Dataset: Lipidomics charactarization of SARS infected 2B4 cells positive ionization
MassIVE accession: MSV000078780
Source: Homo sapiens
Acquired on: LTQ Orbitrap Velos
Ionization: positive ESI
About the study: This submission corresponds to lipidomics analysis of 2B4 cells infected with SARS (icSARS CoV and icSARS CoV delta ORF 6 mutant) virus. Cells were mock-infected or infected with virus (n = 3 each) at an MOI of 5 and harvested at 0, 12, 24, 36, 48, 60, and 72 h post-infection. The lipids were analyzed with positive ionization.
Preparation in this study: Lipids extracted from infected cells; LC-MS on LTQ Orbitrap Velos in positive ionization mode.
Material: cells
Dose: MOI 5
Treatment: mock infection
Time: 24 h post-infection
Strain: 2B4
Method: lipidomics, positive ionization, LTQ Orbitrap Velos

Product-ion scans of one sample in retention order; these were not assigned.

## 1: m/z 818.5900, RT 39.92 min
183.9894	100
184.9793	17
185.9754	4
507.3312	2
550.3200	6
551.3309	11
552.3325	5
633.5750	12
677.6263	3
759.5837	6

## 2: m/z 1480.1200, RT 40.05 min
690.5477	70
720.5844	43
721.5910	72
722.5632	42
732.5944	33
733.5937	53
734.6094	38
746.6075	39
747.5986	73
748.5859	38
758.5991	42
759.5972	86
760.6060	62
790.5802	100

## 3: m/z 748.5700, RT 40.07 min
184.0372	97
185.0408	31
186.0419	12
359.2467	25
361.3396	5
364.2651	6
385.2677	2
388.2761	20
390.2856	100
607.5449	3
730.5702	19

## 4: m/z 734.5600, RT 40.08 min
184.0091	100
185.0008	28
185.9968	12

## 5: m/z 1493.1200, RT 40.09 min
721.6779	4
732.6730	3
733.6663	6
734.6337	5
746.5809	95
747.5956	100
759.5705	7
760.6115	21
761.5955	17
772.7102	3
773.6860	6
929.6760	4
930.6808	7
1434.1241	10

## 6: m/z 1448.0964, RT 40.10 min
690.5933	83
691.5798	2
704.6299	12
716.6342	8
732.7137	6
746.6490	2
758.6352	100
772.6874	17
873.7565	4
941.6881	7
1389.1056	6

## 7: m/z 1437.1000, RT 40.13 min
690.5808	90
691.6000	81
704.6068	15
705.6336	25
716.6058	10
717.6920	11
720.6951	13
732.5967	22
746.6240	100
747.6157	95
760.6447	14
761.6646	14
915.6764	23
1378.2234	10

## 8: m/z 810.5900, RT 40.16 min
184.0222	100
185.0200	12
186.0316	3
528.3058	2

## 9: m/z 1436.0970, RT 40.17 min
690.5560	88
691.4453	2
704.5835	12
716.6006	9
720.5617	7
746.6012	100
760.5997	12
873.7352	6
929.7909	8
1377.1672	5

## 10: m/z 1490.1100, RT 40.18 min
705.6483	4
706.6451	22
732.6113	90
746.6688	12
758.6053	100
772.6919	17
784.6449	30
785.6288	13
798.6200	4
915.7023	6
941.7239	6
967.6976	7
968.6934	9
1431.1669	5

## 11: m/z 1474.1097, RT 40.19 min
690.5756	77
691.6075	4
692.6616	3
704.6547	11
716.6688	18
730.6221	2
758.5855	19
772.6508	3
782.5876	3
783.6658	6
784.6268	100
798.6165	15
967.7930	10
1415.1106	7

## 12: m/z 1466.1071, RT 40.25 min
706.6788	2
707.6147	3
719.5765	2
720.5789	90
732.6498	4
733.6750	6
734.5903	19
746.5967	100
748.5747	3
759.6904	3
760.5907	19
903.7677	4
929.7025	7
1407.1443	7

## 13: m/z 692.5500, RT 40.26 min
184.0243	100
185.0187	18
186.0158	8
233.2397	3
451.2950	3
452.3166	2
635.4988	3
636.4519	18

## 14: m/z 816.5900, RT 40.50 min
184.0306	100
184.8080	3
506.3702	3
550.3741	18
631.6394	7
674.5911	4
675.6051	11
756.5628	13
757.5635	6
772.5320	5
773.5682	2

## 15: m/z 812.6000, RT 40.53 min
184.0173	100
185.0096	22
186.0328	6
627.5777	5
671.5375	3
753.5212	14
769.5128	3
812.5920	3

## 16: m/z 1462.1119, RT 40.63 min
690.5856	24
704.5873	5
716.5726	100
730.5859	15
746.5831	95
747.2700	4
758.7224	3
760.6330	13
772.5946	31
786.7156	4
899.7803	4
929.6637	9
955.7441	2
1403.1079	7

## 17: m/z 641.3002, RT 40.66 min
249.2099	3
267.2256	65
339.9796	20
529.4209	3
570.5367	3
584.4681	3
585.4478	42
624.1848	100

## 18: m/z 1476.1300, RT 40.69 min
691.6136	12
692.5693	100
706.5652	11
717.5733	10
718.6970	24
758.5916	17
759.6147	8
760.6370	10
784.6302	78
785.6753	23
786.6989	11
798.6520	15
967.6802	12
1417.2261	7

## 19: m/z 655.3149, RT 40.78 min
263.2833	6
281.2364	86
339.9772	25
371.4047	2
509.5430	5
531.6083	2
599.4791	9
636.7126	3
637.6911	16
638.3013	100

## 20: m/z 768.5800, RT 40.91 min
184.0221	100
185.0137	22
186.0084	8
526.3488	3
527.3563	6
528.3494	5
585.4912	4
625.5362	2
626.5659	3
627.5529	24
709.5066	22

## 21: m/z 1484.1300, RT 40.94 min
692.6022	81
706.6093	10
716.6063	13
717.6455	22
718.6140	81
732.5991	9
766.6074	63
767.6274	32
768.6393	22
780.7078	9
792.6362	100
793.6770	8
806.6219	15
1425.1731	12

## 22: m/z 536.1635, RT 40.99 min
149.0442	46
167.0546	15
221.0832	11
223.0626	8
225.0418	4
239.0937	5
264.2673	7
281.0498	64
299.0603	100
326.9641	4
341.0161	7
344.9745	29
359.0267	14
415.0343	30

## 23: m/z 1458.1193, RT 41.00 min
691.7013	4
692.5913	100
706.7090	10
716.6841	3
742.6099	3
766.6000	77
767.6563	5
768.6449	3
780.7093	15
875.6681	3
949.6973	10
1399.1346	7

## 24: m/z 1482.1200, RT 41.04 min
690.6011	7
692.6240	4
716.5868	85
730.6484	13
766.6003	100
767.2129	4
780.6023	13
790.6527	4
792.6437	13
899.6384	4
949.6761	7
1423.1331	5

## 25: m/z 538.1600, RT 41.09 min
149.0443	74
150.0430	11
151.0410	18
167.0548	25
281.0501	51
282.0504	22
283.0470	61
299.0605	87
300.0610	43
301.0575	100
344.9753	15
346.9727	29
361.0256	18
417.0323	54

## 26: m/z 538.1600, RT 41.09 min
281.0331	9
282.0416	6
283.0411	11
504.2017	4
505.1148	36
519.5180	6
520.3408	16
521.1682	100

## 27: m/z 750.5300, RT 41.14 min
266.2678	3
267.2755	3
364.2866	75
365.2898	100
366.2824	52
385.2928	19
386.2875	39
387.2844	30
388.3329	2
390.2867	2
609.5695	9
732.5859	31

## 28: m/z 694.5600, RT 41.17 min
124.9995	2
184.0727	100
185.0763	27
186.0771	13

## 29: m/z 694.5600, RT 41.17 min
184.0193	100
185.0112	34
186.0352	16
637.5618	2
638.4417	15

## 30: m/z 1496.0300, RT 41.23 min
690.6750	18
692.6304	24
703.6976	18
704.7050	40
716.6498	26
730.5670	86
766.6965	100
780.6969	40
792.6278	88
793.6668	25
806.7167	30
975.7211	33
976.8090	31
1437.1467	15

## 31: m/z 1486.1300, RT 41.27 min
692.6143	29
693.6948	47
694.6597	29
718.6375	58
719.5923	100
720.5726	96
766.6227	75
767.5927	82
768.6140	66
781.7139	14
792.7334	26
793.6929	50
794.6489	34
1427.1469	19

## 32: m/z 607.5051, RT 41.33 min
279.2238	38
309.1776	2
495.2702	10
551.3415	100
552.0125	4
589.5124	5

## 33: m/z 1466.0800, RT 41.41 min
692.8260	22
694.7328	19
707.7653	28
708.6866	20
718.6545	47
719.6746	100
720.6913	95
732.6347	34
733.5381	31
734.6833	25
746.6102	63
747.7337	44
748.6736	23
1407.2095	23

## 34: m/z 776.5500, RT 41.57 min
184.0222	4
385.2867	18
386.2891	33
387.2946	22
390.2841	69
391.2859	100
392.2587	49
591.5845	4
635.5657	7
757.6154	5
758.5839	28

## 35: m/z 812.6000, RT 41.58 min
183.9967	100
184.9884	23
185.9792	7
627.5403	38
671.5825	3
753.5204	6
769.4911	4

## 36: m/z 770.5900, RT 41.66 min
184.0251	68
185.0007	16
186.0247	5
386.2231	5
505.2639	5
629.5353	19
647.5303	11
710.5597	2
727.4964	100
728.2196	4

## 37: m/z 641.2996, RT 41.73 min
249.2755	3
267.2333	56
303.2222	9
339.9948	20
529.3569	9
570.5682	7
571.5895	3
584.4153	6
585.4312	87
586.1469	4
622.8989	4
624.2158	100

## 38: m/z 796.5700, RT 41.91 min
184.0313	100
185.0204	16
186.0397	4
655.5894	15
673.5404	2
753.5264	21
754.5131	4

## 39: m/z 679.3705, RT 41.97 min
184.0311	3
305.2780	17
322.0121	33
323.3142	100
567.3481	2
623.4128	16
662.3055	85

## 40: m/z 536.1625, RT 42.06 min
149.0443	45
167.0547	14
221.0836	10
223.0626	9
281.0500	63
299.0605	100
341.0163	7
344.9748	27
359.0269	13
403.2379	7
415.0347	27
423.2063	12
479.2689	88
480.2721	30

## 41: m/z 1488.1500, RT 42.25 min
718.6056	44
719.6326	79
720.6063	47
733.6194	10
742.6738	13
746.6094	15
768.6306	69
769.6458	100
770.6318	57
782.5985	11
783.7146	15
784.6342	10
952.6917	12
1429.2363	14

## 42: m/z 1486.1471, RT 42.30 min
692.6808	4
718.6296	86
719.6262	4
732.5944	12
742.7006	4
744.6219	7
768.6272	100
769.6050	6
770.6376	3
782.6468	15
794.5966	6
901.7252	7
951.6875	7
1427.2252	8

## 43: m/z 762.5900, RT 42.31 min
184.0480	100
185.0210	28
186.0128	10
378.2738	2
404.3302	2

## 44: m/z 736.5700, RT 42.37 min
124.9993	4
184.0726	100
185.0762	25
186.0770	11

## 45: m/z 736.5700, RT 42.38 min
184.0098	100
184.9976	28
186.0004	11
350.2443	2
359.2166	24
376.2447	3
378.2463	78
718.5121	15

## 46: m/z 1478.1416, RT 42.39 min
717.7311	4
718.6099	100
719.5852	6
732.5577	11
734.6610	12
735.6351	6
743.6982	6
744.6226	18
758.7103	4
760.6240	69
761.5947	4
774.6326	15
943.7417	10
1419.2292	6

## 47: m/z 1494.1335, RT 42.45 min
733.8603	5
734.6194	87
735.6392	2
748.6050	14
759.6992	3
760.6312	100
761.5845	5
774.6115	14
917.7502	7
943.7174	6
1435.1782	6

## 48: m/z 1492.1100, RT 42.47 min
731.6543	4
732.5896	91
733.3498	3
734.5955	42
746.6915	15
748.6786	7
758.5936	51
760.6249	100
761.7084	7
772.6385	6
774.6207	13
915.6599	3
943.7878	6
1433.2045	8

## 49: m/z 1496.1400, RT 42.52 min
734.6212	56
735.6145	95
736.5863	47
748.7280	7
749.6356	16
750.6138	6
760.6278	52
761.6460	100
762.6246	58
774.6235	7
775.6490	14
776.6748	7
945.7283	7
1437.0847	12

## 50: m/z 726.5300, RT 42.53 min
266.2666	2
361.2458	15
362.2413	29
363.2576	23
364.2469	70
365.2334	100
366.2349	54
585.5682	3
708.5480	32

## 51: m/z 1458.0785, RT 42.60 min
677.8586	15
690.7190	45
692.6161	40
704.6807	20
706.5905	12
716.6714	21
730.8714	13
742.7370	100
766.6924	15
768.7382	73
782.7083	35
920.7227	21
947.8315	16
1182.7117	13

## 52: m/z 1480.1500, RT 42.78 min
718.6163	61
719.6318	100
720.6108	59
734.6042	40
735.6620	36
736.6530	17
744.6423	37
745.6312	54
746.6387	60
760.6191	65
761.6289	65
762.6177	36
775.6898	15
1421.1333	22

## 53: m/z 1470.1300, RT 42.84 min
734.5991	58
735.5975	100
736.6173	63
748.6000	9
749.6429	16
750.6423	12
918.7467	7
919.7217	4
1411.1541	5

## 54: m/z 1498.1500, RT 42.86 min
124.9990	2
184.0725	100
185.0762	23
186.0771	11

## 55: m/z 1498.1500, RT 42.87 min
734.6268	22
735.6250	66
736.6346	89
737.6279	58
738.6465	21
749.6588	11
750.6939	12
760.6357	25
761.6467	71
762.6700	100
763.6469	76
764.6584	28
776.6824	13
1439.2266	13

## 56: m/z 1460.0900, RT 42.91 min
536.3107	18
692.8304	9
699.4131	12
706.7236	13
716.6098	93
718.7550	46
742.7432	10
744.7711	100
756.8514	8
768.7588	16
830.0275	8
840.6538	11
884.7915	18
899.9546	19

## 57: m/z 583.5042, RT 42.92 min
203.1253	7
261.1942	6
267.1932	6
269.1855	20
271.2301	5
277.2260	6
279.2328	100
285.2076	15
287.1774	6
425.4985	5
491.4864	16
509.5019	8
527.3909	23
565.5132	31

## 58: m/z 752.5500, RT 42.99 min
361.2430	14
362.2652	25
363.2696	17
364.2561	47
365.2469	61
366.2303	32
387.2859	14
388.2827	31
389.3035	22
390.2733	69
391.2706	100
392.2648	56
611.5415	16
734.5623	55

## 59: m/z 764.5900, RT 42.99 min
184.0726	100
185.0763	42
186.0770	44
187.0806	10

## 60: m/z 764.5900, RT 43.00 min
184.0110	100
185.0143	52
186.0180	54
187.0193	13
188.0143	2
609.6868	2
623.5195	5
705.5193	3

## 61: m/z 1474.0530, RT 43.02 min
706.7085	56
714.7227	78
716.8566	54
730.5448	23
732.6752	25
738.6110	23
742.6187	100
744.6841	62
758.7706	30
768.7198	89
770.7827	80
887.7133	21
952.7487	34
954.9336	45

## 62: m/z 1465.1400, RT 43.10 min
704.6117	53
705.6112	72
718.5553	6
719.7482	9
731.7098	14
734.6859	18
760.6436	100
761.6289	72
774.6602	13
775.7333	11
917.6267	10
943.6927	45
944.7611	12
1406.2137	10

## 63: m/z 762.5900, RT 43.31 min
184.0262	100
185.0285	27
186.0340	10

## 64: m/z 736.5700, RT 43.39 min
184.0727	100
185.0763	26
186.0771	11

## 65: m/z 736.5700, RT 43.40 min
184.0238	100
185.0018	30
186.0193	11

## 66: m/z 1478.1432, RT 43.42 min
692.6990	4
717.6031	5
718.6127	100
732.6515	11
734.6282	13
744.6288	22
760.6391	69
761.6281	8
762.7167	4
774.6799	16
786.7491	3
901.7340	3
943.7305	11
1419.2505	7

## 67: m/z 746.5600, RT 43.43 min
184.0107	100
184.9888	9
185.9859	3
386.2167	4
481.2408	2
605.4982	13
623.4978	6
703.4946	67

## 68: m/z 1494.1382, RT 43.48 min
734.5966	97
748.7285	14
760.6306	100
761.6168	3
774.6607	14
917.6417	7
943.6764	7
1435.1976	5

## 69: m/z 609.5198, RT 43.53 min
185.0486	4
269.2428	5
277.2167	7
279.2437	100
285.1857	5
287.2461	5
305.2549	20
311.3025	8
355.0929	25
517.6117	6
535.5766	4
553.4072	11
573.5386	5
591.5479	31

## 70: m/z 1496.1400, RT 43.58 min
734.5878	60
735.6175	89
736.6229	48
748.6262	6
749.6837	13
750.6273	6
760.6405	49
761.6178	100
762.6445	57
774.6361	8
775.7078	11
776.6643	9
918.7699	7
1437.1740	10

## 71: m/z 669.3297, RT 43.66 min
277.2540	10
295.2421	89
339.9957	28
652.2564	100

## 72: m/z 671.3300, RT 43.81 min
277.3107	6
278.2835	3
295.2432	49
296.2336	19
297.2213	28
339.9466	9
341.0242	8
342.0146	18
615.2715	3
638.2257	2
653.5223	16
654.3411	100

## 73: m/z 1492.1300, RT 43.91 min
706.5842	13
731.6398	7
732.6170	100
734.4718	12
746.6185	12
758.6216	7
760.6257	96
761.5616	8
774.6318	11
786.6583	16
800.6849	4
915.6437	5
943.6511	9
1433.1182	7

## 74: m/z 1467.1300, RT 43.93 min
706.6173	100
707.6005	88
721.6211	10
732.6790	20
733.6818	17
734.6849	19
735.6772	27
760.6216	89
761.6335	95
762.7593	10
774.6846	15
775.6533	12
944.6981	17
1408.2806	13

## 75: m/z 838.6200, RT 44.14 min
183.9930	100
184.9944	26
186.0762	5
653.5743	44

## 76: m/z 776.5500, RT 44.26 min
184.0246	13
185.0210	3
387.2957	39
390.2712	100
391.3110	2
416.2612	7
635.5758	7
758.5768	15

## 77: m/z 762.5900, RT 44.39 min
184.0271	100
184.9981	30
186.0181	12
378.2456	13
385.2672	5
744.5862	2

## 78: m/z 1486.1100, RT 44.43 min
690.7092	17
704.9841	18
706.6814	73
707.5012	18
718.6382	83
720.6714	20
736.8112	21
754.7435	28
768.7739	100
769.5448	57
770.8336	63
780.6707	60
782.7000	31
794.8025	84

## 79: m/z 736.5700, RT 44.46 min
184.0727	100
185.0764	25
186.0772	11

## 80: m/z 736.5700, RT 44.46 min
184.0061	100
184.9997	32
186.0031	14
378.3250	4

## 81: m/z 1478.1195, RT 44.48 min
692.6932	7
717.6403	7
718.6870	100
732.6761	16
734.6436	9
744.5980	10
746.6929	6
760.6071	67
761.6943	10
762.6821	8
774.7123	11
901.8224	5
943.6569	12
1419.1057	7

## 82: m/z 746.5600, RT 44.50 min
184.0390	100
184.9373	7
577.5726	6
603.6187	4
604.6334	6
605.5845	47
703.5310	22

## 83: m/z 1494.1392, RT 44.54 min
732.6843	6
733.6143	7
734.6118	89
735.5765	2
748.6484	15
760.6252	100
761.6947	8
762.7117	5
774.6283	13
917.6963	5
943.6625	6
1435.1495	8

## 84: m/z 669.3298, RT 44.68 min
277.3212	10
295.2450	91
340.0288	31
652.2476	100

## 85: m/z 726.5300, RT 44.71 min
337.2796	23
339.2911	4
361.2878	8
362.2805	16
363.3020	28
364.2762	81
365.2808	60
366.2764	32
388.2767	19
390.2733	100
390.9567	4
585.5742	89
667.5406	3
708.5956	41

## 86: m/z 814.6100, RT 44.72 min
120.9656	3
124.9993	2
164.0076	4
184.0726	100
185.0763	22
186.0770	11
651.5319	3
673.5132	13

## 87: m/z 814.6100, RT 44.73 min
184.0145	100
184.9994	25
186.0089	9
629.6082	7
673.5604	55
691.5818	5
755.5518	6
771.5194	61
772.2344	3

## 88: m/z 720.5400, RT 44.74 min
184.0213	18
577.5881	10
578.6148	14
579.5430	100
580.1706	5

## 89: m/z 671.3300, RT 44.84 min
278.3279	2
295.3002	53
296.3056	23
297.2991	21
340.0544	13
341.1257	5
342.1232	12
653.6714	20
654.3663	100

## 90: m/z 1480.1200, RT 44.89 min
706.6703	20
718.6077	31
719.6036	59
720.5878	87
732.6661	47
733.5873	16
734.5973	37
746.6630	24
748.5911	43
760.5995	100
761.6423	53
762.6792	51
774.6857	31
1421.0659	22

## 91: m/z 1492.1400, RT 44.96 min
706.6112	21
731.7739	4
732.6418	100
734.5930	8
746.6365	12
758.6561	9
760.6475	84
774.6492	14
786.6710	23
787.6620	4
915.6951	5
943.7247	8
969.8237	4
1433.2692	8
